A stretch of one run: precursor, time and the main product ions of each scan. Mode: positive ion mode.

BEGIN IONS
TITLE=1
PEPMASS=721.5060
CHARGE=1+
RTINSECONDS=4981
387.316 175
595.592 212
633.722 154
661.511 553
663.260 155
685.818 167
686.738 229
702.736 686
703.701 999
704.642 394
END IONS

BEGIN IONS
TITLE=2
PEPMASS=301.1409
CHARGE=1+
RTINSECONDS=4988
123.024 142
148.129 164
213.206 312
240.296 380
241.223 164
255.209 154
256.990 148
265.189 233
283.247 999
284.208 382
END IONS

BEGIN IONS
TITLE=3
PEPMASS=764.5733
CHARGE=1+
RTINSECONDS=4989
634.536 92
703.679 105
704.545 312
706.564 122
729.031 120
730.006 110
745.846 185
746.800 999
747.805 492
748.576 130
END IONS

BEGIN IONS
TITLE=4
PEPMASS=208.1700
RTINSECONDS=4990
166.159 12
208.169 999
END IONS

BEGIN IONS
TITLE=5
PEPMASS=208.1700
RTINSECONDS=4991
83.075 189
110.957 185
132.948 246
138.117 597
148.190 360
164.186 331
180.185 109
190.207 999
191.200 123
198.140 205
END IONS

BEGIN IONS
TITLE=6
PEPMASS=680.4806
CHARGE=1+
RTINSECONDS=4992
593.641 164
595.245 103
604.687 88
608.583 109
620.543 184
622.628 173
624.549 296
662.026 87
662.656 999
663.593 500
END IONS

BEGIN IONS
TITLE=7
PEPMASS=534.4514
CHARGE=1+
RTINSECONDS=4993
104.028 126
109.101 152
133.086 127
170.983 139
385.178 186
415.861 542
474.873 999
481.546 165
487.571 135
529.448 131
END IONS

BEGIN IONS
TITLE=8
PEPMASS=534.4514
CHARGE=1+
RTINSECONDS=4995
385.286 147
449.187 123
473.851 114
475.973 192
491.422 95
498.479 127
499.477 218
516.500 999
517.532 647
525.998 135
END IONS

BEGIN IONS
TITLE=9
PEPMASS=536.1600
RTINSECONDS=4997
149.044 416
167.055 130
223.063 99
281.050 562
299.061 999
344.975 135
359.027 165
415.035 529
417.856 96
476.869 212
END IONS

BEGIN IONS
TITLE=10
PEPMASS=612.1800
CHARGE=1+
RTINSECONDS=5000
149.045 248
221.084 269
239.094 190
285.009 283
287.006 178
299.061 206
301.059 153
355.069 665
356.070 423
357.067 999
END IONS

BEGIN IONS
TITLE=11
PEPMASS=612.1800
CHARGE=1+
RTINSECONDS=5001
355.078 559
356.067 357
357.053 999
579.277 89
594.557 89
595.403 129
END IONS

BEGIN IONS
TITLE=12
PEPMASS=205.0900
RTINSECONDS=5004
121.101 432
135.082 402
135.116 999
149.132 871
159.115 508
163.111 792
177.127 624
187.074 640
187.111 723
187.148 552
END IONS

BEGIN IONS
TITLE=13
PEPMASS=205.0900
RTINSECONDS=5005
91.028 98
98.039 42
135.134 235
145.118 560
159.150 181
164.030 45
187.191 999
188.162 445
END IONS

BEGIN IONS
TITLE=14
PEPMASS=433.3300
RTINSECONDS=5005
98.984 999
208.952 237
210.949 314
320.917 61
322.915 44
END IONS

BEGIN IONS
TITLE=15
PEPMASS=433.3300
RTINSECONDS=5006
127.121 246
141.073 300
275.210 484
289.105 346
293.198 154
318.994 125
320.935 999
322.988 645
415.385 332
416.286 197
END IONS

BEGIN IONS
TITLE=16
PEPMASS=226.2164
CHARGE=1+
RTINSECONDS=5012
86.101 258
100.100 252
123.092 60
141.077 205
150.080 241
166.087 999
167.136 936
168.146 64
208.092 241
209.202 178
END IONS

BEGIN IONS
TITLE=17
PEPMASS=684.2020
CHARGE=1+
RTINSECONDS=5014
149.044 431
167.055 143
221.083 316
225.042 400
239.094 242
285.009 352
299.061 190
341.017 475
355.069 283
359.027 999
END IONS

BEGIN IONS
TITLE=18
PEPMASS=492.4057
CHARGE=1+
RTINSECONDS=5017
343.261 149
407.337 141
432.379 181
433.413 173
446.544 186
447.463 752
457.456 169
474.477 999
475.333 380
483.297 128
END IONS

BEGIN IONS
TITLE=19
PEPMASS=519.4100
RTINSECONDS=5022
281.050 85
387.397 110
445.395 87
459.469 200
460.283 90
461.407 119
483.568 77
501.454 999
502.452 291
503.270 137
END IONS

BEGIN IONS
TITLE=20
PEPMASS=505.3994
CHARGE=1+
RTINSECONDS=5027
281.131 80
417.331 142
428.378 60
445.404 157
447.359 101
459.419 55
469.502 127
487.549 999
488.524 132
496.758 235
END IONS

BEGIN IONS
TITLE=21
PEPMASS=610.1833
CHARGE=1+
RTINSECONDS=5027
149.044 154
221.083 252
239.094 154
281.050 122
285.009 287
299.061 210
355.069 999
400.983 102
415.035 102
418.994 71
END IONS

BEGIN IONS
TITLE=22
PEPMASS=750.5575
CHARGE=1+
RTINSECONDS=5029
387.078 290
518.041 224
664.794 257
676.733 280
690.635 630
692.774 403
697.070 277
732.192 245
732.848 999
733.755 357
END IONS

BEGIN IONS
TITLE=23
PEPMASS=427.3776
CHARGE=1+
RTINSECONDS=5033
129.155 160
185.136 528
203.117 144
269.220 999
287.242 162
297.264 269
315.295 897
367.308 242
409.402 446
410.418 212
END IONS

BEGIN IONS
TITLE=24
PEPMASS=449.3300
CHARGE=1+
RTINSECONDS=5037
141.051 337
142.149 335
289.249 211
290.170 381
291.232 646
309.248 269
389.362 181
391.321 244
431.400 999
432.302 192
END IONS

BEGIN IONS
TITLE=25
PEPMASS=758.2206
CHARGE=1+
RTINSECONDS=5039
149.044 841
167.055 248
184.073 360
221.083 401
225.042 354
281.050 539
299.061 999
341.017 303
344.975 330
359.027 706
END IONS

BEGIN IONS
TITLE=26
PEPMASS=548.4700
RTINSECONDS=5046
109.101 617
120.995 999
169.205 762
197.048 538
199.242 559
201.207 574
329.837 639
454.374 530
454.398 519
END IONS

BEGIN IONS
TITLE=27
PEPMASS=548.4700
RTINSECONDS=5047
460.715 106
471.380 168
475.491 811
488.492 178
489.318 136
490.436 151
504.463 154
512.622 124
530.432 711
531.456 999
END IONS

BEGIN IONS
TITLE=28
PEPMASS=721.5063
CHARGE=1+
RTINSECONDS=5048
387.263 175
595.518 300
647.581 209
661.640 512
662.635 154
663.623 238
685.841 140
702.987 316
703.803 999
704.648 408
END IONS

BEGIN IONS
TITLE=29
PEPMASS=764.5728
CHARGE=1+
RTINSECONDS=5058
577.364 105
636.560 104
679.259 217
679.950 139
686.904 103
704.867 216
706.632 204
729.507 140
746.687 999
747.734 277
END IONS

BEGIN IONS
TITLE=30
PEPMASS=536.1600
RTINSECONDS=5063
149.044 410
167.055 125
221.083 101
281.050 570
299.061 999
344.975 129
359.027 155
415.035 555
417.856 100
476.868 210
END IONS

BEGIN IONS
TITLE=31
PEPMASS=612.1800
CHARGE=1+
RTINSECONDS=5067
149.044 224
221.084 231
239.094 187
285.009 243
287.005 199
299.061 192
301.058 139
355.069 577
356.069 342
357.066 999
END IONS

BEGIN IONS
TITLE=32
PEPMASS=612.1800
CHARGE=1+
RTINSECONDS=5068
283.139 47
355.072 567
356.115 377
357.096 999
373.107 85
579.148 86
593.491 47
594.519 74
595.381 109
END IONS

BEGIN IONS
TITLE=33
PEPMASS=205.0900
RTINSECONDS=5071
121.101 805
135.116 802
149.132 890
159.116 848
163.111 612
177.090 396
177.126 599
187.011 427
187.075 650
187.112 999
END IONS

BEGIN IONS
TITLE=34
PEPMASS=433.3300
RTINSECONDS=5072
98.984 999
208.952 242
210.949 322
320.918 46
322.915 41
END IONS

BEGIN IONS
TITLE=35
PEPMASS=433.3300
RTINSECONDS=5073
127.130 223
141.086 243
275.091 508
289.117 460
307.261 118
320.912 999
321.946 122
322.968 935
415.379 425
416.344 322
END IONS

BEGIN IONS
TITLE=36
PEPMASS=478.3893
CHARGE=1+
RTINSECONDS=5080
263.900 74
281.911 46
304.903 141
322.913 393
360.838 396
419.851 999
460.376 41
END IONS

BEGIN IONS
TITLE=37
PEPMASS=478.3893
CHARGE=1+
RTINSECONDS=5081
391.398 109
419.656 155
420.289 248
421.376 101
434.456 119
436.284 105
442.530 98
459.394 133
460.374 999
461.402 692
END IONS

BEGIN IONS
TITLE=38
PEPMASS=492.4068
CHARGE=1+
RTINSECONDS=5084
429.130 135
432.426 162
434.448 268
446.297 116
447.519 899
456.503 113
457.464 111
474.476 999
475.394 775
484.102 289
END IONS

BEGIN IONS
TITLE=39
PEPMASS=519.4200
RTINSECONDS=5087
281.242 87
327.262 49
435.008 56
459.352 165
461.382 140
475.451 51
483.466 80
501.497 999
502.555 194
503.322 152
END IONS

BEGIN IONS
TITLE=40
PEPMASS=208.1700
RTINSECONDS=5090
166.159 9
208.169 999
END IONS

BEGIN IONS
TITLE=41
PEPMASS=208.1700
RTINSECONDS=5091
61.035 490
71.957 209
106.941 143
136.946 106
145.008 194
157.060 359
167.185 251
175.034 115
180.213 413
191.184 999
END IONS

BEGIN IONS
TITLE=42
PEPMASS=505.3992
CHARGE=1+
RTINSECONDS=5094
283.071 153
417.291 121
428.377 66
431.356 119
445.342 145
447.380 165
459.484 132
487.418 999
488.287 180
497.139 252
END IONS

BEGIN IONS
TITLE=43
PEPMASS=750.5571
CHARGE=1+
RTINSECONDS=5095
663.573 152
690.657 205
691.737 134
692.696 204
714.700 171
715.771 143
732.092 382
732.900 999
733.889 244
741.294 107
END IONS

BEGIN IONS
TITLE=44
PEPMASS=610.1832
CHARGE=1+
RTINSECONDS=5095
149.044 147
221.084 233
239.094 169
281.051 110
285.009 278
299.061 224
355.069 999
400.984 97
415.036 98
418.994 76
END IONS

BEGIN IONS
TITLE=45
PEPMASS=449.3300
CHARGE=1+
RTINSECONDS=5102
141.112 605
142.185 407
289.218 296
290.247 684
291.193 769
308.280 222
309.293 285
391.362 221
431.389 999
432.321 258
END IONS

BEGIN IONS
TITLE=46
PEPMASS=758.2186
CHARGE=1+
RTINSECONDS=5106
149.044 834
167.055 293
184.073 372
221.084 353
225.042 379
281.050 558
299.061 999
341.016 370
344.974 426
359.027 719
END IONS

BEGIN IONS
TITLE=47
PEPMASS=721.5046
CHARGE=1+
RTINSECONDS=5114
595.478 190
636.427 299
661.651 290
662.536 212
663.539 362
675.806 171
686.725 159
702.846 402
703.749 999
704.735 433
END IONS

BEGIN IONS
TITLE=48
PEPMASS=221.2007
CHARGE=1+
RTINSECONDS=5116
150.168 133
161.114 155
162.081 91
163.197 88
164.140 85
179.083 145
193.063 104
193.907 82
203.159 999
204.111 198
END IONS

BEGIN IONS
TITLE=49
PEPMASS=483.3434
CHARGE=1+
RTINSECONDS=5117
329.235 221
365.130 169
409.389 186
423.318 541
425.294 255
447.479 224
464.911 606
465.548 972
466.492 999
475.154 576
END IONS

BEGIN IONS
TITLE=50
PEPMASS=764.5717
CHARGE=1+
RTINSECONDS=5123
618.515 190
646.893 175
679.773 438
688.848 172
704.653 515
705.781 233
728.934 245
729.885 346
746.899 999
747.880 479
END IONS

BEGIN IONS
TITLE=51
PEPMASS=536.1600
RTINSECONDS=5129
149.044 405
167.055 133
221.083 99
281.050 569
299.061 999
344.975 128
359.027 160
415.035 534
417.855 102
476.868 223
END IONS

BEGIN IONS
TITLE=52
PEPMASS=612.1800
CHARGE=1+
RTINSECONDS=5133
149.044 235
221.083 308
239.094 188
285.009 241
287.006 206
299.061 182
301.058 165
355.069 629
356.069 394
357.066 999
END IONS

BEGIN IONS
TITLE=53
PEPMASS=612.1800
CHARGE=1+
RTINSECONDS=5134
283.189 55
355.080 543
356.104 296
357.065 999
373.136 64
579.214 95
593.626 43
594.687 75
595.473 98
END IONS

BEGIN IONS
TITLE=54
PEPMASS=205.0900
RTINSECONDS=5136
109.101 123
121.101 193
135.116 316
149.132 228
159.116 209
163.111 151
177.127 172
187.075 192
187.111 242
205.086 999
END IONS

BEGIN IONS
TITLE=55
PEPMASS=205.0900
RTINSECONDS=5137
105.129 166
109.134 152
145.177 242
146.980 249
149.121 999
163.081 201
164.032 416
166.102 76
188.126 355
202.158 105
END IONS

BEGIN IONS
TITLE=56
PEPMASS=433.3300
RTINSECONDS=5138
98.984 999
208.953 219
210.949 285
212.946 44
320.918 54
END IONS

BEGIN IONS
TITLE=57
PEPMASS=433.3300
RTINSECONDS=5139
127.039 218
141.091 247
211.016 159
275.210 408
289.122 534
319.003 164
320.930 999
322.955 713
415.428 296
416.396 370
END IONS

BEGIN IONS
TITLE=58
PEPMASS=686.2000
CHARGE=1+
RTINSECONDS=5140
149.044 541
221.083 467
225.042 384
343.014 464
355.069 496
357.067 514
359.027 926
360.028 435
361.025 999
431.085 389
END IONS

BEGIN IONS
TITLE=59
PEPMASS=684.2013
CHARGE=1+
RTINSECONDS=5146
149.045 416
221.084 340
225.042 388
239.094 218
281.051 131
285.009 302
299.061 239
341.017 443
355.069 294
359.028 999
END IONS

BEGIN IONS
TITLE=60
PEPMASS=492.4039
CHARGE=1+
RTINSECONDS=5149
405.276 154
432.283 192
433.464 197
434.312 203
447.376 674
449.474 132
456.240 120
474.443 999
475.353 427
483.454 263
END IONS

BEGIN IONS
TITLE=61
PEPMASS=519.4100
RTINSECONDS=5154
281.258 180
445.418 99
447.415 104
459.378 255
461.443 297
483.436 138
501.467 999
502.362 292
503.269 280
511.000 96
END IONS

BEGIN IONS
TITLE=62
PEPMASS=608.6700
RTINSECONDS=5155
547.573 85
548.607 105
549.509 64
550.518 97
551.427 126
552.433 610
573.688 76
590.713 895
591.631 999
592.600 101
END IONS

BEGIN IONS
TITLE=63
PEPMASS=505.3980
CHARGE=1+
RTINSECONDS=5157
281.141 148
282.135 111
283.156 135
417.220 137
428.275 105
445.358 264
447.396 211
487.524 999
488.380 229
496.728 169
END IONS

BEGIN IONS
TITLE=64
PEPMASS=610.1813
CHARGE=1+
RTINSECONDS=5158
149.044 170
221.083 255
239.094 163
281.050 122
285.009 288
299.061 232
355.069 999
400.983 95
415.035 102
418.994 76
END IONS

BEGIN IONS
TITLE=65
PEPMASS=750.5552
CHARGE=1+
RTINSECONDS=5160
364.318 146
387.076 244
474.016 139
632.629 164
665.526 259
687.446 156
690.479 520
704.895 151
732.660 999
733.673 555
END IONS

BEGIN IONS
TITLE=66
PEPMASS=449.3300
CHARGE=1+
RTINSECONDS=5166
142.123 380
289.139 341
290.243 841
291.177 607
308.288 203
309.220 168
389.347 220
431.373 999
432.417 166
433.148 153
END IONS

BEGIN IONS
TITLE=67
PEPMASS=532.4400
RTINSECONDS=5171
291.336 90
345.249 217
346.235 188
447.289 226
472.418 247
473.454 178
474.301 87
497.322 132
514.539 854
515.427 999
END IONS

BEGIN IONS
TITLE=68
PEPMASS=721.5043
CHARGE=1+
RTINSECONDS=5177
595.519 207
660.228 122
661.582 434
663.029 155
685.866 200
686.857 169
702.754 290
703.802 999
704.791 215
705.678 142
END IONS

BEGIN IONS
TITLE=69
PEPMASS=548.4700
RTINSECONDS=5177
101.939 393
131.010 325
133.086 999
176.141 371
179.083 439
300.205 365
374.326 377
403.314 331
461.450 328
532.647 375
END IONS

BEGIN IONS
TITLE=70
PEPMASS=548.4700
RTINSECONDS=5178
475.492 515
487.798 113
488.550 143
489.428 133
490.381 192
512.947 175
529.791 120
530.494 751
531.375 999
539.938 126
END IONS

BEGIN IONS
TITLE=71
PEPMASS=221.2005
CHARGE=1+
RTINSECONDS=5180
118.154 171
122.972 82
137.070 163
162.973 119
165.110 200
175.206 78
178.181 110
193.207 147
203.181 999
204.090 104
END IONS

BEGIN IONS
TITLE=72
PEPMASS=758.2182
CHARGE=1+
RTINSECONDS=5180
149.044 579
184.073 356
221.084 372
225.042 302
281.050 546
299.061 999
341.017 344
355.069 409
359.027 753
415.035 461
END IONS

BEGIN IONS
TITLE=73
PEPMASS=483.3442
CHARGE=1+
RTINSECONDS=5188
227.179 129
343.320 105
351.239 103
409.262 129
423.257 327
424.458 118
425.416 123
465.315 999
466.354 671
474.950 90
END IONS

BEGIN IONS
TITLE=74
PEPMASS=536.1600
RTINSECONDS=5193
149.044 425
167.055 124
223.063 102
281.050 579
299.061 999
344.975 129
359.027 165
415.035 540
417.855 103
476.868 225
END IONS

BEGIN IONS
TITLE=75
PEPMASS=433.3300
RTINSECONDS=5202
98.984 999
208.952 239
210.949 312
320.918 56
322.915 41
END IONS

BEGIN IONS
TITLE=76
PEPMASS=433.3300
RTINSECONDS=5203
127.099 221
141.152 269
275.193 438
289.263 431
293.296 136
318.996 163
320.953 999
322.973 786
415.509 320
416.363 300
END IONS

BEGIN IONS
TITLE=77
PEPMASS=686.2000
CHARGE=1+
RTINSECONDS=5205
149.044 486
221.084 466
225.042 516
341.015 364
355.069 598
357.067 532
359.027 841
360.028 451
361.025 999
431.085 412
END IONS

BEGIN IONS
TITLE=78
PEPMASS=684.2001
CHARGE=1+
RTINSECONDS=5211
149.044 460
167.055 124
221.083 365
225.042 403
239.094 222
285.009 368
299.061 207
341.017 503
355.069 294
359.027 999
END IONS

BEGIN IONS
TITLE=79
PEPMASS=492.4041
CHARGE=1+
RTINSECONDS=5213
343.405 142
432.349 403
433.414 171
434.287 136
435.421 146
447.525 794
456.415 164
457.417 213
474.516 999
475.505 519
END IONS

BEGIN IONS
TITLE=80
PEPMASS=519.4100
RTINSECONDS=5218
281.116 79
431.349 97
445.425 90
459.478 177
461.364 94
473.515 74
483.725 77
501.535 999
502.413 191
503.330 119
END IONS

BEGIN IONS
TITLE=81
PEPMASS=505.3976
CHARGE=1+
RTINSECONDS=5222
281.142 208
283.090 185
417.320 194
445.401 234
446.350 173
447.376 232
469.467 150
487.553 999
488.474 363
497.040 469
END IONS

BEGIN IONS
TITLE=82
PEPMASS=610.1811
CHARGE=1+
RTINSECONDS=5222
149.044 157
221.084 242
239.094 163
281.050 121
285.009 284
299.061 207
355.069 999
400.984 106
415.036 92
418.994 82
END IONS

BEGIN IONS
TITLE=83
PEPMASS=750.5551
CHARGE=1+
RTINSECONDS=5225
364.451 129
652.562 131
662.600 145
663.490 163
665.008 150
687.885 181
690.747 174
715.636 252
732.634 999
733.631 328
END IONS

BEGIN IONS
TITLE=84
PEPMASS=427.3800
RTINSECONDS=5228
129.059 201
185.100 555
203.135 182
269.240 999
287.277 288
297.277 260
315.338 796
343.206 144
367.365 189
409.380 510
END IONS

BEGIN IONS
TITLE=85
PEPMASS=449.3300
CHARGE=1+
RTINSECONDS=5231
141.099 313
142.077 193
289.144 160
290.191 597
291.292 621
308.300 187
309.298 246
389.381 164
431.354 999
433.199 171
END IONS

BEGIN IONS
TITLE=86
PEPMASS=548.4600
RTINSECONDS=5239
92.062 552
93.018 603
100.961 804
109.101 631
133.086 999
165.184 544
279.019 596
304.202 535
308.339 577
507.115 536
END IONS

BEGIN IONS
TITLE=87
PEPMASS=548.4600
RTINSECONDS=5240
464.111 93
471.470 145
475.548 709
488.541 195
489.443 95
490.470 183
502.498 94
512.776 114
530.510 999
531.438 556
END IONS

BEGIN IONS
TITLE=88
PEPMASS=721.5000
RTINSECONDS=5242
533.464 161
595.436 168
661.015 128
661.726 369
663.759 152
685.708 173
686.668 139
702.798 267
703.754 999
704.654 265
END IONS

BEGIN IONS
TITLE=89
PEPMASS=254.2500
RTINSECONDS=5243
114.144 123
155.205 130
169.075 117
178.174 241
195.205 999
196.092 155
208.265 222
212.268 238
236.165 753
237.264 691
END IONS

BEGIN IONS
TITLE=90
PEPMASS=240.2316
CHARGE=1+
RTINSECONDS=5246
141.098 81
164.173 163
180.106 198
181.138 999
181.931 69
198.033 79
222.124 149
223.202 151
END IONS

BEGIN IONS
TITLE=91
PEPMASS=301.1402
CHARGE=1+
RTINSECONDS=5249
169.186 168
189.038 150
217.112 281
227.216 215
242.062 139
245.184 121
259.161 229
273.328 115
283.237 999
284.207 340
END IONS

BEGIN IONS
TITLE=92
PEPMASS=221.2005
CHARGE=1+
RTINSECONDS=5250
161.129 123
163.011 52
165.086 255
179.191 91
193.106 122
203.169 999
206.110 47
END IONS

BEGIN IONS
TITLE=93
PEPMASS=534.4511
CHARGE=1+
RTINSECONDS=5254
183.179 150
246.965 149
270.714 149
274.943 153
320.922 240
385.177 249
415.858 669
433.870 204
474.872 999
492.886 241
END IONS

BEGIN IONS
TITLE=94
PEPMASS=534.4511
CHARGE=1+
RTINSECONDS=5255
385.358 132
449.386 108
474.352 223
475.225 173
476.530 205
490.680 144
498.695 105
499.448 143
516.409 999
517.386 513
END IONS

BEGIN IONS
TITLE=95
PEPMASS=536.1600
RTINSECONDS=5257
149.044 405
167.055 127
221.084 99
281.050 556
299.061 999
344.975 132
359.028 150
415.035 526
417.856 103
476.869 218
END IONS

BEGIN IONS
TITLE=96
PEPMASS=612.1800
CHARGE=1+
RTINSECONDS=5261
149.044 229
221.083 288
239.094 182
285.009 247
287.006 171
299.061 210
301.058 143
355.069 617
356.069 391
357.066 999
END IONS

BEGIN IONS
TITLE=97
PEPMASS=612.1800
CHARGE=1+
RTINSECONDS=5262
221.083 42
283.160 49
355.073 558
356.085 411
357.065 999
373.057 68
579.326 78
593.650 58
594.536 77
595.350 127
END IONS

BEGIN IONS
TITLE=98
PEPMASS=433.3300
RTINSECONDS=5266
98.984 999
149.023 42
208.952 230
210.949 305
320.918 57
322.915 53
END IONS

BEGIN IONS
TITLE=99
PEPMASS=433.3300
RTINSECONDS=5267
127.056 259
141.148 276
148.962 101
275.134 580
289.175 595
318.946 129
320.977 999
322.974 655
415.376 325
416.319 250
END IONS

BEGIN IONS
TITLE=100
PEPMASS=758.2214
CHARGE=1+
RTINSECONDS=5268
149.044 638
184.073 395
221.083 322
225.042 290
281.050 588
299.061 999
341.017 308
355.069 388
359.027 714
415.035 480
END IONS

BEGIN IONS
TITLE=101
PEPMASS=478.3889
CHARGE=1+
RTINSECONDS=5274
167.993 42
263.901 81
304.903 148
322.914 421
360.838 395
418.853 64
419.851 999
END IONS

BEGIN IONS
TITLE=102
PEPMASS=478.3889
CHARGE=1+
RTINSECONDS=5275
391.393 102
404.322 85
405.305 91
418.487 298
420.126 175
421.156 83
437.214 125
459.725 145
460.456 999
461.361 560
END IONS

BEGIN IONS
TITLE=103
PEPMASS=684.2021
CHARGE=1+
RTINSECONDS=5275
149.044 461
221.083 326
225.042 382
239.094 226
285.009 343
299.061 200
341.017 436
355.068 333
359.027 999
552.606 143
END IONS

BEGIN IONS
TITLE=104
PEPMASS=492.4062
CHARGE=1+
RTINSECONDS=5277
343.246 120
393.372 144
432.281 197
433.431 96
434.416 189
447.247 598
457.459 132
474.445 999
475.367 447
483.697 156
END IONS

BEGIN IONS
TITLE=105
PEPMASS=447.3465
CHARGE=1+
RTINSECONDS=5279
85.078 126
99.097 104
141.087 680
148.991 47
289.156 999
307.183 317
431.131 69
END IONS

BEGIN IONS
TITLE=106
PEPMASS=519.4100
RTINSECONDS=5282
281.005 125
311.315 102
313.154 105
459.379 187
461.384 258
463.379 76
483.561 126
501.482 999
502.525 154
503.256 210
END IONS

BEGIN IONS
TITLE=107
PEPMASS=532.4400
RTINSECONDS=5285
274.276 82
346.244 109
472.476 155
473.280 122
474.356 118
475.279 106
497.374 106
514.446 820
515.404 999
524.063 122
END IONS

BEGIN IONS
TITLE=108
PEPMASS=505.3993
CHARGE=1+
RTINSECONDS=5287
281.056 140
283.123 150
417.216 104
445.452 190
446.447 113
447.343 234
469.419 100
487.490 999
488.435 268
497.302 251
END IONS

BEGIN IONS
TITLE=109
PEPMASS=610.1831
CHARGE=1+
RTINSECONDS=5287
149.044 159
221.084 256
239.094 157
281.050 132
285.009 283
299.061 225
355.069 999
400.984 105
415.035 103
418.994 68
END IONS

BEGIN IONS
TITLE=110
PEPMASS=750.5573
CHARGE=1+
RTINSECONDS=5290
358.107 180
387.112 217
665.399 186
672.975 176
690.733 421
691.774 272
714.576 208
732.795 999
733.819 603
741.176 184
END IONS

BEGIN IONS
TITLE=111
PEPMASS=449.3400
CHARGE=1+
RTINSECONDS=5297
142.179 395
289.265 430
290.183 751
291.244 707
308.231 190
309.315 288
389.336 198
391.259 165
431.366 999
432.357 408
END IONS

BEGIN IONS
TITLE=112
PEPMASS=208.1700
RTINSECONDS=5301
166.159 9
208.169 999
END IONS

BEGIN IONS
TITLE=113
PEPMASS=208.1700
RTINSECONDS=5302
59.039 256
137.158 232
138.117 793
145.905 317
148.118 513
152.127 851
153.065 276
180.976 563
190.223 929
191.220 999
END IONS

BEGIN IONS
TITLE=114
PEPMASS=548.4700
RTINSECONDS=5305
98.967 564
120.995 879
133.085 999
196.091 579
209.831 523
305.139 606
385.137 561
444.652 620
457.819 614
491.591 563
END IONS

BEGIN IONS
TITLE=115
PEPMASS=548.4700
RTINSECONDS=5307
461.380 118
471.389 97
475.507 953
485.806 95
488.374 181
489.401 177
512.446 143
513.555 117
530.477 999
531.506 579
END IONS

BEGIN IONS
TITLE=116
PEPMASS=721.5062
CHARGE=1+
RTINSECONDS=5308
595.582 234
605.758 167
661.655 551
663.585 179
675.822 162
685.713 239
686.894 261
702.755 347
703.757 999
704.752 592
END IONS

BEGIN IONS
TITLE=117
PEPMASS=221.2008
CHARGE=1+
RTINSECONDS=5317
104.089 102
150.992 238
161.209 116
163.099 225
165.142 251
175.191 210
177.203 97
178.194 152
193.166 150
203.192 999
END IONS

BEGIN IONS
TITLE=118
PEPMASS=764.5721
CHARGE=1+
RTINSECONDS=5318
574.333 133
663.516 124
679.335 145
704.562 235
706.587 297
718.700 129
728.541 134
729.752 137
746.756 999
747.633 640
END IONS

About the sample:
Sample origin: Homo sapiens
MS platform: LTQ Orbitrap Velos
Study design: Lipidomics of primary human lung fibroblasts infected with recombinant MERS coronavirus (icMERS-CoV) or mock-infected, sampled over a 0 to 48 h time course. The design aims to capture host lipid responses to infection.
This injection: treatment: icMERS-CoV infection; method: lipidomics LC-MS/MS, HSST3 column, positive mode; time: 36 h; material: primary lung fibroblasts
Dataset: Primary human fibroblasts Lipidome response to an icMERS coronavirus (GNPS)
